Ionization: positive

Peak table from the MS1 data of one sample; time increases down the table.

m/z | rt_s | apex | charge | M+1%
185.987 | 772 | 4.1e0 | - | -
157.998 | 772 | 6.1e0 | - | -
165.995 | 773 | 1.6e1 | - | -
281.902 | 773 | 3.0e0 | - | -
385.298 | 773 | 1.9e1 | - | -
342.284 | 773 | 2.0e0 | - | -
661.082 | 773 | 2.0e0 | - | -
141.001 | 774 | 2.4e1 | - | -
161.980 | 774 | 6.1e0 | - | -
452.400 | 774 | 6.1e0 | - | -
196.000 | 774 | 5.9e0 | - | -
420.391 | 774 | 2.0e0 | - | -
157.998 | 774 | 6.1e0 | - | -
114.021 | 775 | 1.1e1 | - | -
509.302 | 775 | 1.1e1 | - | -
143.967 | 775 | 3.7e1 | - | -
115.968 | 775 | 2.5e1 | - | -
156.992 | 775 | 9.8e0 | - | -
491.270 | 775 | 6.1e0 | - | -
142.991 | 776 | 1.2e1 | - | -
110.931 | 776 | 2.0e0 | - | -
113.063 | 776 | 2.0e0 | - | -
178.996 | 776 | 7.1e0 | - | -
169.985 | 777 | 7.1e0 | - | -
113.524 | 777 | 6.1e0 | - | -
109.018 | 777 | 3.0e0 | - | -
117.962 | 777 | 1.6e1 | - | -
185.990 | 777 | 6.1e0 | - | -
163.996 | 778 | 6.0e0 | - | -
113.968 | 778 | 3.4e1 | - | -
241.889 | 778 | 2.7e1 | - | -
100.966 | 778 | 5.1e0 | - | -
350.318 | 778 | 4.1e0 | - | -
223.990 | 779 | 2.0e1 | - | -
114.016 | 779 | 1.1e1 | - | -
101.967 | 779 | 7.1e0 | - | -
102.133 | 779 | 6.8e0 | - | -
149.957 | 779 | 5.1e0 | - | -
153.992 | 779 | 5.1e0 | - | -
101.073 | 780 | 1.4e1 | - | -
